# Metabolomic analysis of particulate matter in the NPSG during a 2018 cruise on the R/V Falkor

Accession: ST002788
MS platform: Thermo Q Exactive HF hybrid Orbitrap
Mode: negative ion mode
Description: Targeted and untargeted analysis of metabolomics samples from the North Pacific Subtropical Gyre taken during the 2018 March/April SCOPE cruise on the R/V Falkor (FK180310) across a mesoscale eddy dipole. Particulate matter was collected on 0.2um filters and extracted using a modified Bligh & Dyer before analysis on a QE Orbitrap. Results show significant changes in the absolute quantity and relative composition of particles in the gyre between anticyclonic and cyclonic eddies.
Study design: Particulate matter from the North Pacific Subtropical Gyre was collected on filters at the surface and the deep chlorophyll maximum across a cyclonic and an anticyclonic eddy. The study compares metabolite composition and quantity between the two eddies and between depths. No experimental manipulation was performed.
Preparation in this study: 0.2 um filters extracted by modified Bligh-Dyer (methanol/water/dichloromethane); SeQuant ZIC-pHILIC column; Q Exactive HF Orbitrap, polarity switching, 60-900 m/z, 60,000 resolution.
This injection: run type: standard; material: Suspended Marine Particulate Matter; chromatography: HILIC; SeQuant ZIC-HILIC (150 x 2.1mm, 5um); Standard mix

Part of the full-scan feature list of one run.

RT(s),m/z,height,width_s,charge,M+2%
1143,119.024,3.1e5,14,-,-
1143,137.035,3.1e5,7,-,-
1143,94.029,1.9e5,14,-,-
1143,139.050,1.4e5,7,-,-
1143,120.019,1.4e5,27,-,-
1143,94.913,1.2e5,13,-,-
1143,94.004,1.1e5,6,-,-
1143,61.010,1.1e5,10,-,-
1143,133.059,9.8e4,13,-,-
1143,117.019,8.9e4,8,-,-
1145,179.057,8.6e4,13,-,-
1145,104.024,8.3e4,10,-,-
1146,60.870,4.4e5,5,-,-
1146,96.911,1.1e5,15,-,-
1146,83.993,8.8e4,12,-,-
1146,165.041,7.3e4,9,-,-
1147,560.876,9.6e4,12,-,-
1148,125.899,8.9e4,23,-,-
1149,61.016,5.9e5,6,-,-
1149,60.967,5.8e5,11,-,-
1151,134.984,9.8e4,38,-,-
1151,142.040,8.2e4,12,-,-
1152,206.952,3.8e5,311,-,-
1152,135.030,1.0e5,11,-,-
1153,99.019,2.7e5,7,-,-
1153,123.019,1.4e5,42,-,-
1153,178.062,1.3e5,5,-,-
1153,98.035,1.2e5,7,-,-
1154,61.017,5.5e5,10,-,-
1154,60.869,4.5e5,9,-,-
1154,110.043,1.6e5,38,-,-
1154,115.039,1.5e5,24,-,-
1154,228.089,1.2e5,7,-,-
1154,205.072,1.1e5,28,-,-
1154,101.034,1.1e5,69,-,-
1154,133.059,1.1e5,13,-,-
1154,161.082,1.1e5,30,-,-
1154,185.082,7.6e4,5,-,-
1155,83.993,1.2e5,15,-,-
1155,129.091,7.6e4,13,-,-
1156,199.170,1.2e5,19,-,-
1156,135.067,7.4e4,6,-,-
1157,116.927,8.1e4,14,-,-
1158,60.870,5.2e5,14,-,-
1158,94.004,1.7e5,18,-,-
1159,90.009,2.9e5,8,-,-
1159,174.940,1.8e5,14,-,-
1159,146.054,8.0e4,6,-,-
1160,135.944,3.4e5,158,-,-
1160,161.046,2.0e5,9,-,-
1160,216.089,1.9e5,11,-,-
1160,210.078,1.4e5,13,-,-
1160,151.050,1.2e5,14,-,-
1160,108.038,1.2e5,20,-,-
1160,203.093,1.1e5,10,-,-
1160,115.014,6.9e4,8,-,-
1161,61.010,1.5e5,9,-,-
1161,127.050,1.2e5,6,-,-
1161,101.023,1.1e5,16,-,-
1161,67.029,1.1e5,5,-,-
1161,108.055,9.5e4,13,-,-
1162,61.001,6.1e5,9,-,-
1162,95.979,1.3e5,43,-,-
1162,129.055,1.1e5,24,-,-
1162,144.974,9.0e4,12,-,-
1163,61.027,2.4e5,8,-,-
1164,60.980,1.3e5,14,-,-
1164,89.013,1.2e5,23,-,-
1164,138.019,1.1e5,5,-,-
1164,208.949,9.9e4,15,-,-
1164,177.041,8.7e4,9,-,-
1165,166.054,1.0e5,21,-,-
1165,207.953,8.9e4,5,-,-
1166,78.918,1.5e5,71,-,-
1166,134.985,8.6e4,21,-,-
1167,125.899,1.1e5,15,-,-
1168,230.967,1.1e5,10,-,-
1169,184.937,1.1e5,26,-,-
1170,174.067,1.2e5,7,-,-
1170,61.027,2.6e5,44,-,-
1170,60.974,1.7e5,25,-,-
1170,61.010,1.5e5,29,-,-
1171,94.913,1.5e5,22,-,-
1171,129.091,9.9e4,12,-,-
1173,60.967,5.7e5,14,-,-
1173,120.019,8.9e4,12,-,-
1174,61.017,2.8e5,11,-,-
1174,60.974,1.8e5,10,-,-
1174,157.997,1.2e5,20,-,-
1174,76.997,1.1e5,62,-,-
1174,117.003,1.1e5,7,-,-
1175,101.034,8.4e4,7,-,-
1176,60.870,5.5e5,13,-,-
1176,61.036,2.0e5,27,-,-
1176,129.055,1.3e5,12,-,-
1176,193.973,1.3e5,30,-,-
1177,89.023,1.2e5,23,-,-
1177,147.030,1.1e5,7,-,-
1178,183.067,1.1e5,7,-,-
1179,157.015,1.5e5,34,-,-
1179,83.993,1.0e5,18,-,-
1179,99.044,9.6e4,10,-,-
1180,207.953,9.3e4,7,-,-
1180,162.066,3.4e5,8,-,-
1180,69.008,2.3e5,16,-,-
1180,113.034,1.9e5,4,-,-
1180,108.038,1.8e5,6,-,-
1180,178.061,1.8e5,13,-,-
1180,184.062,1.5e5,13,-,-
1180,100.039,1.5e5,10,-,-
1180,198.078,1.5e5,8,-,-
1180,133.059,1.5e5,19,-,-
1180,104.024,1.3e5,9,-,-
1180,179.057,1.2e5,12,-,-
1180,174.066,1.1e5,5,-,-
1180,117.019,1.0e5,12,-,-
1181,107.024,6.1e5,5,-,-
1181,95.024,5.3e5,7,-,-
1181,65.997,4.6e5,8,-,-
1181,108.019,4.5e5,5,-,-
1181,97.040,3.1e5,5,-,-
1181,90.009,3.0e5,17,-,-
1181,96.056,1.8e5,17,-,-
1181,94.003,1.8e5,8,-,-
1181,138.030,1.6e5,5,-,-
1181,110.043,1.6e5,8,-,-
1181,135.030,1.3e5,7,-,-
1181,110.024,1.1e5,14,-,-
1183,61.008,1.3e5,20,-,-
1183,199.956,1.1e5,13,-,-
1184,107.933,6.7e4,5,-,-
1185,199.170,1.0e5,14,-,-
1186,61.002,3.5e5,8,-,-
1187,150.030,2.0e5,10,-,-
1187,96.911,1.2e5,15,-,-
1187,200.094,1.2e5,9,-,-
1187,172.051,1.0e5,14,-,-
1187,208.949,1.0e5,14,-,-
1188,95.979,9.8e4,5,-,-
1189,187.062,3.1e5,9,-,-
1189,146.071,2.7e5,8,-,-
1189,127.050,1.5e5,26,-,-
1189,117.020,9.8e4,5,-,-
1189,125.899,9.3e4,5,-,-
1190,118.040,6.2e5,8,-,-
1190,175.062,5.9e5,5,-,-
1190,108.019,5.1e5,7,-,-
1190,157.051,5.1e5,8,-,-
1190,121.040,5.0e5,5,-,-
1190,107.043,4.8e5,9,-,-
1190,93.008,4.1e5,8,-,-
1190,147.067,3.6e5,8,-,-
1190,137.035,3.5e5,7,-,-
1190,189.078,3.4e5,7,-,-
1190,160.051,3.0e5,6,-,-
1190,202.073,2.9e5,11,-,-
1190,94.004,2.8e5,6,-,-
1190,119.024,2.6e5,9,-,-
1190,123.019,2.6e5,5,-,-
1190,140.046,2.6e5,21,-,-
1190,67.029,2.6e5,16,-,-
1190,201.078,2.5e5,12,-,-
1190,172.062,2.5e5,10,-,-
1190,205.073,2.3e5,5,-,-
1190,173.082,2.2e5,15,-,-
1190,135.030,1.9e5,6,-,-
1190,210.078,1.9e5,10,-,-
1190,191.093,1.7e5,9,-,-
1190,96.056,1.7e5,6,-,-
1190,185.082,1.7e5,15,-,-
1190,193.073,1.6e5,11,-,-
1190,188.057,1.5e5,5,-,-
1190,98.035,1.5e5,7,-,-
1190,84.019,1.4e5,10,-,-
1190,96.969,1.4e5,64,-,-
1190,84.008,1.3e5,13,-,-
1190,164.082,1.3e5,4,-,-
1190,156.056,1.2e5,11,-,-
1190,100.003,1.1e5,5,-,-
1190,255.100,1.1e5,5,-,-
1190,196.062,1.0e5,5,-,-
1190,120.019,1.0e5,13,-,-
1190,130.040,5.9e5,5,-,-
1190,133.040,2.5e5,8,-,-
1190,178.062,1.5e5,7,-,-
1190,179.057,1.4e5,14,-,-
1190,89.013,1.2e5,18,-,-
1190,174.067,1.2e5,12,-,-
1190,110.024,1.1e5,9,-,-
1190,84.027,9.9e4,5,-,-
1190,165.041,7.2e4,9,-,-
1191,60.967,5.9e5,6,-,-
1191,61.017,5.2e5,7,-,-
1191,191.057,1.5e5,9,-,-
1191,137.046,1.3e5,8,-,-
1191,151.050,1.3e5,8,-,-
1191,272.924,9.4e4,9,-,-
1191,258.944,9.4e4,7,-,-
1192,174.940,1.2e5,17,-,-
1192,116.927,1.1e5,12,-,-
1193,60.870,5.7e5,13,-,-
1194,129.055,1.1e5,31,-,-
1195,114.935,4.3e5,126,-,-
1195,129.091,1.1e5,15,-,-
1196,60.957,2.1e5,8,-,-
1197,60.870,5.5e5,23,-,-
1198,166.957,1.4e5,45,-,-
1199,101.034,1.9e5,13,-,-
1199,60.978,1.3e5,5,-,-
1199,213.073,9.0e4,6,-,-
1199,156.939,8.9e4,12,-,-
1199,104.024,8.4e4,10,-,-
1199,256.947,2.1e5,92,-,-
1199,188.954,1.3e5,47,-,-
1199,200.953,1.1e5,20,-,-
1199,76.987,9.4e4,5,-,-
1200,61.009,1.6e5,27,-,-
1200,63.999,1.2e5,9,-,-
1201,208.950,9.0e4,8,-,-
1202,60.957,3.6e5,22,-,-
1202,230.967,1.6e5,35,-,-
1202,257.948,6.6e4,6,-,-
1203,174.940,1.1e5,5,-,-
1203,165.077,1.0e5,5,-,-
1204,94.003,1.5e5,8,-,-
1204,115.039,1.5e5,14,-,-
1204,182.955,1.2e5,5,-,-
1205,80.916,1.7e5,27,-,-
1206,157.015,1.5e5,49,-,-
1206,199.170,1.3e5,15,-,-
1206,125.899,1.1e5,16,-,-
1206,184.062,1.0e5,5,-,-
1206,94.963,9.6e4,7,-,-
1207,110.024,1.1e5,13,-,-
1208,227.328,1.5e5,11,-,-
1208,96.976,7.2e4,10,-,-
1209,272.924,1.0e5,9,-,-
1209,129.030,1.6e5,8,-,-
1209,137.046,1.1e5,16,-,-
1209,158.007,9.8e4,8,-,-
1209,207.953,9.0e4,7,-,-
1212,61.017,5.4e5,19,-,-
1212,60.967,4.5e5,16,-,-
1212,101.060,1.7e5,15,-,-
1212,151.050,1.5e5,27,-,-
1212,87.019,1.0e5,11,-,-
1213,84.019,1.8e5,10,-,-
1213,134.985,1.0e5,18,-,-
1213,89.023,1.0e5,17,-,-
1213,258.944,9.5e4,14,-,-
1215,198.078,2.6e5,16,-,-
1215,228.089,1.9e5,20,-,-
1215,160.062,1.5e5,22,-,-
1215,117.019,1.4e5,13,-,-
1215,61.009,1.4e5,32,-,-
1215,193.072,1.1e5,18,-,-
1215,213.089,1.0e5,9,-,-
1215,147.030,1.0e5,13,-,-
1215,100.003,8.8e4,11,-,-
1215,226.073,8.0e4,6,-,-
1216,135.019,1.2e5,17,-,-
1216,210.059,7.2e4,10,-,-
1217,149.962,1.6e5,28,-,-
1217,116.927,8.3e4,8,-,-
1218,134.071,2.6e5,8,-,-
1218,120.019,1.8e5,11,-,-
1218,95.060,1.1e5,5,-,-
1218,135.067,1.1e5,15,-,-
1219,60.974,1.5e5,43,-,-
1219,94.963,1.4e5,36,-,-
1219,78.918,1.3e5,38,-,-
1219,161.082,1.2e5,20,-,-
1219,158.007,7.8e4,8,-,-
1220,76.003,1.4e5,15,-,-
1220,230.967,1.1e5,14,-,-
1221,94.913,1.7e5,50,-,-
1221,134.986,9.2e4,7,-,-
1223,61.027,2.8e5,59,-,-
1223,136.979,1.2e5,17,-,-
1223,257.948,9.5e4,17,-,-
1224,121.028,1.4e5,52,-,-
1224,207.953,8.9e4,8,-,-
1225,172.062,3.0e5,11,-,-
1225,173.082,2.4e5,12,-,-
1225,201.078,2.1e5,12,-,-
1225,205.072,2.1e5,33,-,-
1225,179.057,1.4e5,30,-,-
1225,83.993,1.4e5,55,-,-
1225,61.010,1.4e5,12,-,-
1225,177.041,1.2e5,15,-,-
1225,60.977,1.1e5,13,-,-
1225,171.138,8.4e4,9,-,-
1226,76.997,1.0e5,24,-,-
1227,158.046,1.4e5,15,-,-
1227,146.054,8.4e4,14,-,-
1228,120.019,2.1e5,31,-,-
1228,112.039,1.2e5,23,-,-
1228,129.055,1.0e5,10,-,-
1229,135.944,5.5e5,43,-,-
1229,110.035,4.9e5,7,-,-
1229,69.008,3.4e5,4,-,-
1229,67.029,3.0e5,9,-,-
1229,75.008,2.9e5,28,-,-
1229,150.030,2.4e5,13,-,-
1229,137.940,2.2e5,38,-,-
1229,110.043,2.0e5,8,-,-
1229,76.987,1.9e5,7,-,-
1229,84.019,1.8e5,28,-,-
1229,193.973,1.3e5,26,-,-
1229,117.019,1.2e5,19,-,-
1229,154.061,1.2e5,9,-,-
1229,126.030,1.2e5,6,-,-
1229,72.008,1.1e5,12,-,-
1229,61.001,6.2e5,5,-,-
1229,90.009,4.2e5,5,-,-
1229,133.059,1.4e5,38,-,-
1229,109.941,1.2e5,35,-,-
1230,160.051,3.8e5,11,-,-
1230,89.013,2.3e5,24,-,-
1230,96.911,1.8e5,17,-,-
1230,119.060,1.7e5,25,-,-
1230,174.067,1.7e5,24,-,-
1230,183.067,1.5e5,11,-,-
1230,185.082,1.5e5,20,-,-
1230,214.933,1.5e5,58,-,-
1230,162.030,1.3e5,30,-,-
1230,158.035,1.3e5,5,-,-
1230,210.078,1.2e5,30,-,-
1231,60.967,6.2e5,5,-,-
1231,125.899,8.9e4,11,-,-
1232,184.937,1.9e5,34,-,-
1232,73.028,1.7e5,104,-,-
1232,121.028,1.6e5,12,-,-
1232,135.970,8.4e4,12,-,-
1233,147.030,1.2e5,15,-,-
1234,199.170,1.1e5,20,-,-
1234,208.949,8.7e4,8,-,-
1237,123.055,5.7e5,33,-,-
1237,191.093,1.6e5,45,-,-
1237,110.024,1.5e5,15,-,-
1237,104.024,1.4e5,15,-,-
1237,176.046,1.3e5,10,-,-
1237,137.054,1.1e5,7,-,-
1237,158.046,1.0e5,17,-,-
1238,116.024,2.6e5,5,-,-
1238,146.035,2.3e5,8,-,-
1238,228.089,1.9e5,6,-,-
1238,165.077,1.9e5,15,-,-
1238,184.062,1.7e5,38,-,-
1238,188.057,1.4e5,42,-,-
1238,135.019,1.2e5,5,-,-
1238,92.032,1.1e5,23,-,-
1238,154.061,7.7e4,4,-,-
1239,171.138,8.3e4,11,-,-
1239,60.870,5.6e5,13,-,-
1239,100.039,1.6e5,10,-,-
1239,210.078,1.2e5,11,-,-
1239,159.030,1.2e5,22,-,-
1239,160.062,1.0e5,10,-,-
1239,204.089,8.3e4,12,-,-
1240,158.008,7.4e4,8,-,-
1242,61.009,1.4e5,5,-,-
1243,87.008,2.0e5,39,-,-
1243,174.940,1.5e5,11,-,-
1243,129.055,1.4e5,32,-,-
1243,257.948,1.0e5,20,-,-
1244,227.326,1.7e5,5,-,-
1244,84.008,1.6e5,27,-,-
1244,230.967,1.3e5,7,-,-
1244,186.933,9.6e4,6,-,-
1245,125.035,4.4e5,7,-,-
1245,99.019,2.6e5,21,-,-
1245,152.046,2.5e5,10,-,-
1245,96.056,2.4e5,24,-,-
1245,140.046,2.0e5,8,-,-
1245,135.030,1.4e5,5,-,-
1245,137.046,1.3e5,21,-,-
1245,196.062,9.5e4,11,-,-
1246,138.066,4.1e5,15,-,-
1246,139.050,2.4e5,5,-,-
1246,166.061,2.1e5,21,-,-
1246,179.057,1.6e5,27,-,-
1246,158.035,1.1e5,8,-,-
1246,117.003,6.6e4,5,-,-
1247,136.978,1.2e5,14,-,-
1247,161.082,1.1e5,10,-,-
1247,142.040,9.7e4,11,-,-
1248,60.870,4.8e5,15,-,-
1248,61.027,2.6e5,20,-,-
1248,89.023,1.1e5,20,-,-
1249,95.979,1.2e5,13,-,-
1250,164.082,1.5e5,22,-,-
1251,268.918,1.0e5,6,-,-
1252,108.019,6.4e5,5,-,-
1252,86.024,5.7e5,24,-,-
1252,111.019,4.6e5,5,-,-
1252,137.035,4.0e5,6,-,-
1252,187.062,3.8e5,5,-,-
1252,177.077,3.6e5,5,-,-
1252,69.008,3.5e5,5,-,-
